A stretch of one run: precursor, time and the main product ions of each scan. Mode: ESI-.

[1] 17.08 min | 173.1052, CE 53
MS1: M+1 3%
56.9704,10; 76.9703,13
101.9597,12; 131.0839,100
154.9486,66

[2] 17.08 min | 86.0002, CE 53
59.3202,67; 74.8084,73
86.0003,100

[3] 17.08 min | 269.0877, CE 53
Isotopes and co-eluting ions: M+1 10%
62.6392,28; 73.4646,30
89.0249,100; 118.6806,35
123.6979,37; 128.5512,33
179.6257,33

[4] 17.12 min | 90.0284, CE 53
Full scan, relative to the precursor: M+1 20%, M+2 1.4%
67.2590,5; 90.0284,100

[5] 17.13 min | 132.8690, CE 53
89.2112,13; 132.8689,100

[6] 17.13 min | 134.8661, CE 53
75.0089,23; 108.0766,11
134.8668,100

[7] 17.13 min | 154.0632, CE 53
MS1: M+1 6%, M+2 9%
62.9449,41; 81.0455,40
140.1051,47; 154.0633,100

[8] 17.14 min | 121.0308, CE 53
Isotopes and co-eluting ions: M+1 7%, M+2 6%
50.1825,12; 50.2717,12
54.3835,14; 83.7064,13
88.1563,14; 96.6115,18
121.0310,100

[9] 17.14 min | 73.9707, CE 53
59.1266,100

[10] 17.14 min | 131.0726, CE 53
50.7926,30; 63.2597,34
85.0665,100; 131.0738,50

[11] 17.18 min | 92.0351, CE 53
53.6933,4; 68.1655,4
74.0240,6; 92.0353,100

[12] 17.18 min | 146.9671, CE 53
61.9883,100; 89.0254,10
102.9502,7; 107.9490,5
135.9718,4

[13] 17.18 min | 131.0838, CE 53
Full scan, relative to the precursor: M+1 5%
85.0663,15; 120.1620,9
121.0681,10; 131.0837,100

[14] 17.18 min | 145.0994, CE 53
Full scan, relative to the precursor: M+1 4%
78.9050,21; 87.8920,22
127.8861,24; 145.0995,100

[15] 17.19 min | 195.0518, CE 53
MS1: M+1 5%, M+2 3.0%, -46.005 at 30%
55.9804,30; 59.0138,30
64.9543,32; 75.0091,94
195.0513,100

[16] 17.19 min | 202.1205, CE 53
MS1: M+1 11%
157.0992,40; 182.9447,27
187.9626,27; 202.1208,100

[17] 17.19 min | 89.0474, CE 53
71.0141,100; 87.0093,81

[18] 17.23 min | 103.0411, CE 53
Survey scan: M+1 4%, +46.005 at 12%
57.0344,48; 59.0138,100
73.0297,30; 103.0416,83

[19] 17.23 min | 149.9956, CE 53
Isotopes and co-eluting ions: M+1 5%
50.5294,77; 54.7383,78
57.2260,76; 63.3423,78
64.8143,73; 88.5714,78
91.9766,96; 130.3493,96
148.2452,100

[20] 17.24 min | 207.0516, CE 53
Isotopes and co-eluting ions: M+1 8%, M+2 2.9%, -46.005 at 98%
56.6785,76; 80.4771,87
127.1831,93; 139.7658,100
152.5439,85; 163.6127,82
168.4319,80

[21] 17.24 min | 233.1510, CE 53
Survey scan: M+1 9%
67.1102,79; 91.7239,100
115.2967,99; 138.6467,81
186.4131,95

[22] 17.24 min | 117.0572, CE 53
52.9528,30; 71.0503,42
99.9267,100

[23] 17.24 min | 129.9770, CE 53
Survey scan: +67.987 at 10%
54.1360,31; 60.3500,27
61.9883,100; 62.2691,30
71.2193,29; 95.5926,31
95.6439,36; 110.6072,30

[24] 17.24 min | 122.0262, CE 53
52.4979,37; 94.0304,69
114.1488,44; 114.6396,44
122.0264,100

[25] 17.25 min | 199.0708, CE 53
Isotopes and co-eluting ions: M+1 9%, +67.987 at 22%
52.6372,16; 58.1551,14
62.1568,17; 62.8551,16
68.7983,17; 72.4878,16
72.6033,19; 80.0270,17
91.8699,17; 131.0834,100

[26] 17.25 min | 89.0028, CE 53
71.0138,100; 87.0094,77

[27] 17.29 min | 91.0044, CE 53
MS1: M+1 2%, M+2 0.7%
51.4268,78; 51.8011,81
57.8569,89; 60.0182,100
61.9887,92; 69.5255,81

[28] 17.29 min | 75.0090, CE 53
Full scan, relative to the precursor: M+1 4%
50.5504,5; 56.5460,6
61.7405,5; 62.6236,6
68.8864,7; 75.0089,100

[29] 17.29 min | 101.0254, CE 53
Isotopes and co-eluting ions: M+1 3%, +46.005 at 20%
59.0139,89; 73.0296,100
73.8934,40; 91.9743,51
101.0255,85

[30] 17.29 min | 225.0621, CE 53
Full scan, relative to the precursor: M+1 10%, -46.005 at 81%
59.0138,58; 64.9665,66
91.9731,81; 91.9782,100
139.0743,75; 151.9976,74

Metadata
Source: Rattus norvegicus
Instrument: Thermo Q Exactive Orbitrap
Preparation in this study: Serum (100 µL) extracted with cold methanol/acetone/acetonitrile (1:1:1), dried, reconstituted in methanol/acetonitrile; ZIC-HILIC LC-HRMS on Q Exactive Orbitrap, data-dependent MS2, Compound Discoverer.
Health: control (group housed)
Material: serum
Treatment: fluoxetine
Dose: 15 mg/kg/day
Time: 3 weeks treatment
Data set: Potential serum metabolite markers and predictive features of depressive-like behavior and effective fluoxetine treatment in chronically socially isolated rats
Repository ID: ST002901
